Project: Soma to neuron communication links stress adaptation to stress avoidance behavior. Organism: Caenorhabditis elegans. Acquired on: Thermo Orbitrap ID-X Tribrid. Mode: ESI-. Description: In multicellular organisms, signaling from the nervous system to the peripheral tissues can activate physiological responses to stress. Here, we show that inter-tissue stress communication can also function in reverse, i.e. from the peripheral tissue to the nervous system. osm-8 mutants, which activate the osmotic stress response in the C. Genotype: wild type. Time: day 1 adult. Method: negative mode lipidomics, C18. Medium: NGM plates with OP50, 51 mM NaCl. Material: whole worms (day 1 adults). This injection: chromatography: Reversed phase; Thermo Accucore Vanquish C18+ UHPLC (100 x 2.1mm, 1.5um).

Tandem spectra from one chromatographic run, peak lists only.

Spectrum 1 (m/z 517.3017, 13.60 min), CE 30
      Mass  Rel. Int.
   59.0139       1.00
   97.0659       0.58
  313.1615       0.45
  154.2338       0.44
  102.2575       0.41

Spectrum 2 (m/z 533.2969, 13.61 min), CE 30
      Mass  Rel. Int.
   59.0140       1.00
   97.0660       0.94
   73.9461       0.88
   63.9442       0.84

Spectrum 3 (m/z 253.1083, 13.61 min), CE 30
      Mass  Rel. Int.
  209.1553       1.00
   81.3435       0.14
   66.9070       0.14
  201.5378       0.14
   99.4180       0.13
   84.1746       0.12
  139.4606       0.11

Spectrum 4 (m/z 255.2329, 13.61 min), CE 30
      Mass  Rel. Int.
  255.2326       1.00
   87.0086       0.01

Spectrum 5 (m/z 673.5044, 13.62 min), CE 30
      Mass  Rel. Int.
  225.1841       1.00
  529.6441       0.92
  547.1152       0.88
  417.3782       0.85

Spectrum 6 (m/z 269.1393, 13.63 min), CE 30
      Mass  Rel. Int.
  269.1418       1.00
  142.8975       0.44

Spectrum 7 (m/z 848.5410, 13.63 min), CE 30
      Mass  Rel. Int.
  303.2326       1.00
  283.2643       0.39
  766.5430       0.25
  304.2372       0.07
  766.7067       0.05
  532.0430       0.04
  105.0986       0.04
  165.0593       0.04

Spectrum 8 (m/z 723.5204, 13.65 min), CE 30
      Mass  Rel. Int.
  690.8586       1.00
  690.6931       0.89
  603.0944       0.80
  128.1152       0.79
  542.7195       0.75

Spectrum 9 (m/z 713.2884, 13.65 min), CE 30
      Mass  Rel. Int.
  267.2342       1.00
  277.2188       0.59
  159.8204       0.42
  443.8464       0.38
  610.6340       0.37
   97.8961       0.37

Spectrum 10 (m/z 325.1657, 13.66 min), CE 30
      Mass  Rel. Int.
  325.1653       1.00
  101.0631       0.56

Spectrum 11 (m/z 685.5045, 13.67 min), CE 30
      Mass  Rel. Int.
   77.2743       1.00
  506.1387       0.94
  442.3886       0.91

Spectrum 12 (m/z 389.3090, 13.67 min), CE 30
      Mass  Rel. Int.
   59.0138       1.00
   54.2503       0.05
   60.5008       0.05
   81.8797       0.05
  126.3155       0.05
  223.5453       0.04

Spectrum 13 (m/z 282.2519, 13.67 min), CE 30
      Mass  Rel. Int.
  282.2524       1.00
   79.9650       0.07
   64.2525       0.07
  136.9829       0.07
   66.1776       0.07

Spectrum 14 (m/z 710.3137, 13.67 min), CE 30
      Mass  Rel. Int.
  155.7587       1.00
  241.5653       0.89
  349.2726       0.88
  354.8990       0.74
   93.0509       0.73
   89.2150       0.70
  134.7345       0.68

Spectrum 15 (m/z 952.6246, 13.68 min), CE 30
      Mass  Rel. Int.
  141.0166       1.00
  677.7282       0.10
  776.5168       0.10
  130.9797       0.09
  319.9855       0.08

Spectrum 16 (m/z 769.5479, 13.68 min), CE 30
      Mass  Rel. Int.
  281.2487       1.00
  295.2642       0.11
  267.2334       0.07
  304.2374       0.04
  305.2400       0.03
  506.3233       0.03
  168.0433       0.02
  303.2337       0.02
  306.2413       0.02

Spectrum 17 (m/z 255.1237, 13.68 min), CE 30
      Mass  Rel. Int.
  151.0758       1.00

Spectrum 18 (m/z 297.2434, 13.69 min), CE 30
      Mass  Rel. Int.
  297.2433       1.00
  152.9550       0.05

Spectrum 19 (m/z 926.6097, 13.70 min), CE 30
      Mass  Rel. Int.
  141.0168       1.00
  344.7456       0.09
  313.1009       0.08
  846.9689       0.08
  414.4229       0.08
  302.2640       0.07
  281.2483       0.07
  172.1234       0.07
  108.9703       0.07

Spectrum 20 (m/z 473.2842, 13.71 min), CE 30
      Mass  Rel. Int.
  473.2824       1.00
   59.0137       0.35
  209.1648       0.08
   87.0090       0.07

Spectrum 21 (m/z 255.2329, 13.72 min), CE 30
      Mass  Rel. Int.
  255.2325       1.00
   87.0086       0.01

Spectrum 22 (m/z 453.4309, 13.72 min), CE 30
      Mass  Rel. Int.
   59.0138       1.00
   61.0674       0.27
  340.3001       0.27
  121.8863       0.23

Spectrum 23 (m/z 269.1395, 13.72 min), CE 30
      Mass  Rel. Int.
  225.1504       1.00

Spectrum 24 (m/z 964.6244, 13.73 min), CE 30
      Mass  Rel. Int.
  141.0169       1.00
  305.2493       0.08
  656.9293       0.05
  876.0371       0.05
  613.0681       0.05
  104.8520       0.04
  222.8529       0.04

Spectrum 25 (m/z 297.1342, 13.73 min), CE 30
      Mass  Rel. Int.
  215.0937       1.00

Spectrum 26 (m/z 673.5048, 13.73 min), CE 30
      Mass  Rel. Int.
  148.9969       1.00
   95.4586       0.98
  411.8233       0.91
  114.5327       0.85

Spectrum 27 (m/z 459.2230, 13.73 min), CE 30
      Mass  Rel. Int.
   59.0139       1.00
  113.0612       0.31
  357.1665       0.30
  211.0164       0.24

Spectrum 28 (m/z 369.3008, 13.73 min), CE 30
      Mass  Rel. Int.
   99.0086       1.00
   59.0139       0.99
  145.0959       0.75
  290.7213       0.70

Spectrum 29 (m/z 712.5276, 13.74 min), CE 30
      Mass  Rel. Int.
  277.2177       1.00
  267.2347       0.21
  712.5291       0.16
  452.3133       0.16
  145.0510       0.11
  491.5354       0.09
  661.2946       0.09
  226.1159       0.08
  618.1116       0.08
  697.2184       0.08

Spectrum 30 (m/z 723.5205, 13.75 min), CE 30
      Mass  Rel. Int.
  279.2342       1.00
  450.9327       0.35
  494.8227       0.35
  380.9123       0.32
  172.8738       0.30

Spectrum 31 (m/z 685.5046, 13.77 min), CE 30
      Mass  Rel. Int.
  173.8689       1.00
  371.1781       0.91
  188.7946       0.90
  433.3281       0.84
  209.0586       0.79

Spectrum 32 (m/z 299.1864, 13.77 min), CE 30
      Mass  Rel. Int.
  299.1892       1.00
   59.0137       0.51
   87.0086       0.47
  110.8431       0.32
  281.2156       0.27
   73.0298       0.26
   70.9567       0.26
   71.9422       0.25

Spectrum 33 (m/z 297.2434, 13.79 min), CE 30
      Mass  Rel. Int.
  297.2435       1.00
  103.0709       0.04

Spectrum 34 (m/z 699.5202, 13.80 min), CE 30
      Mass  Rel. Int.
  279.2332       1.00
  438.2994       0.09
  265.2190       0.07
  420.2852       0.06
  102.0755       0.04
  154.0329       0.04
  265.9401       0.04

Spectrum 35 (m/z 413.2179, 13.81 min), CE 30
      Mass  Rel. Int.
   59.0138       1.00
  395.3191       0.39
  109.9580       0.34
   96.1254       0.30
   51.0572       0.28
  348.6821       0.25

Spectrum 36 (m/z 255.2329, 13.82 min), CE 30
      Mass  Rel. Int.
  255.2326       1.00
   87.0086       0.01

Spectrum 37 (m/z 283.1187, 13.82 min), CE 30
      Mass  Rel. Int.
  283.2643       1.00
  282.2540       0.03
  283.1942       0.02
  283.1573       0.01
  283.1203       0.01

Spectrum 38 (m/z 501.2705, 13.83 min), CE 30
      Mass  Rel. Int.
   59.0139       1.00
   97.0662       0.45
  113.0613       0.42
  172.2023       0.33

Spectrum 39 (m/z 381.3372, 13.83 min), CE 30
      Mass  Rel. Int.
  381.3348       1.00
  191.1293       0.13
   61.9147       0.12
  284.0354       0.12
  332.3859       0.11

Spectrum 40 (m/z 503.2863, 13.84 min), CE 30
      Mass  Rel. Int.
   59.0139       1.00
  233.1309       0.41
  371.0320       0.34
   84.1049       0.33
   87.0089       0.32

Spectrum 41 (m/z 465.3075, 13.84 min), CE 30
      Mass  Rel. Int.
   59.0139       1.00
  276.7449       0.28
   97.0662       0.28
  163.9496       0.28
  138.0866       0.27

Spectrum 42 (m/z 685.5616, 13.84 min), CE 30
      Mass  Rel. Int.
   97.8851       1.00
  235.9388       0.94
  206.9970       0.94
   78.7980       0.93
  117.2905       0.91

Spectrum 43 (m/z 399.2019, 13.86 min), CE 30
      Mass  Rel. Int.
   59.0140       1.00

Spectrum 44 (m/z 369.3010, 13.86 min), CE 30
      Mass  Rel. Int.
  369.3049       1.00
   59.0137       0.24
  137.9143       0.22
  141.0262       0.21
  285.0340       0.20

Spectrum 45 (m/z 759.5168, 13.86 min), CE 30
      Mass  Rel. Int.
  281.2488       1.00
  269.2489       0.63
  283.2637       0.46
  282.2531       0.35
  270.2520       0.20
  310.2837       0.14
  309.2823       0.14
  186.2413       0.13
  231.9318       0.12

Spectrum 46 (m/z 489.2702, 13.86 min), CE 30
      Mass  Rel. Int.
   59.0140       1.00
  489.2745       0.59
  143.0532       0.35
  245.3897       0.34
   92.7723       0.34
  284.6182       0.30
   54.7836       0.29

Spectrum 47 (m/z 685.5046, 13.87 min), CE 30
      Mass  Rel. Int.
   91.9560       1.00
  103.9010       0.98
  261.0870       0.94
  155.7383       0.87

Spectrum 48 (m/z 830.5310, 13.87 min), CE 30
      Mass  Rel. Int.
  301.2177       1.00
  748.5263       0.26
  464.3132       0.24
  257.2289       0.17
  279.2322       0.10
  281.2511       0.09
  756.6041       0.07
  302.2222       0.07
  267.2325       0.06
  446.2977       0.05
  409.6884       0.05
  646.7668       0.05
  714.1342       0.05
  153.8867       0.05
  143.0347       0.04
  222.8842       0.04

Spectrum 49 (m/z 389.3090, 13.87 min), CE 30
      Mass  Rel. Int.
   59.0138       1.00
  115.9940       0.05
   53.6011       0.05
   89.4053       0.05
   90.5118       0.05
   97.6908       0.05
   82.4125       0.05
   61.4608       0.05
  137.2551       0.05
  174.0126       0.05

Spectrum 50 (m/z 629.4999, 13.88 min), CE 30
      Mass  Rel. Int.
  537.2435       1.00
  299.3519       0.90
  605.6630       0.88
  215.9403       0.85
  465.1388       0.82

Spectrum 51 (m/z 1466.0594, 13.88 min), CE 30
      Mass  Rel. Int.
  301.2170       1.00
  281.2487       0.94
  748.5311       0.43
  255.2338       0.39
  716.5266       0.36
  267.2339       0.22
  257.2286       0.19
  464.3175       0.18
  295.2644       0.14
  269.2493       0.13
  241.2182       0.10
  770.2366       0.07
  357.0548       0.06
  282.2511       0.06

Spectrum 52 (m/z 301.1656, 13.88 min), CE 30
      Mass  Rel. Int.
   59.0139       1.00
  301.1694       0.97
   87.0087       0.29
   57.0347       0.17

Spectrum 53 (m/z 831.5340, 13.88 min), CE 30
      Mass  Rel. Int.
  269.2483       1.00
  281.2486       0.86
  758.5725       0.41
  301.2188       0.19
  302.2211       0.12
  241.2187       0.10
  309.2818       0.09
  749.5284       0.08
  281.2847       0.06
  279.2327       0.04
  168.0434       0.04
  267.2302       0.03
  150.8520       0.03
  180.0071       0.03
  128.8971       0.03
   92.0079       0.03

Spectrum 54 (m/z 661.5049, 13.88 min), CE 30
      Mass  Rel. Int.
  213.1857       1.00
  227.2033       0.24
  132.5574       0.22
  115.2222       0.21
  184.9834       0.21
  282.5203       0.19
  182.5174       0.18
  159.3028       0.18

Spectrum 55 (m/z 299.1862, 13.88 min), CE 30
      Mass  Rel. Int.
  299.1896       1.00
   59.0138       0.70
  113.0608       0.62
   87.0087       0.44
  143.0709       0.40
  281.2090       0.38

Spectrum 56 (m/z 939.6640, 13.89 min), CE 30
      Mass  Rel. Int.
  939.6630       1.00
  301.2194       0.04
  154.0273       0.04
  206.2596       0.02

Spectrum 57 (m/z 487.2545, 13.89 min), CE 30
      Mass  Rel. Int.
   59.0140       1.00
  459.7325       0.39
  143.0725       0.36
  312.2188       0.33
   84.0606       0.32
  403.0678       0.32

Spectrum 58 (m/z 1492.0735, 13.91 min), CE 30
      Mass  Rel. Int.
  281.2485       1.00
  301.2177       0.49
  282.2510       0.23
  742.5385       0.22
  748.5344       0.16
  464.3172       0.12
  267.2338       0.09
  269.2500       0.07
  716.5328       0.05
  717.5355       0.05
  257.2307       0.05
 1267.5585       0.04
 1267.9395       0.04
  268.2357       0.04
  609.9415       0.04
  479.8671       0.04
  944.7152       0.04
  335.7348       0.04

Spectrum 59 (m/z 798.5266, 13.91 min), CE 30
      Mass  Rel. Int.
  281.2490       1.00
  267.2335       0.47
  279.2337       0.34
  295.2639       0.32
  716.5270       0.20
  269.2497       0.19
  255.2332       0.17
  307.2630       0.09
  534.3430       0.06
  241.2172       0.06
  780.3323       0.06
  436.3041       0.06
  253.0232       0.05
  165.9466       0.05
  282.2521       0.05
   86.0005       0.04

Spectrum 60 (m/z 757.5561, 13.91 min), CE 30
      Mass  Rel. Int.
  281.2485       1.00
  269.2490       0.49
  282.2515       0.36
  280.2368       0.18
  279.2323       0.12
  296.2693       0.05
  527.6031       0.05
  283.2518       0.04
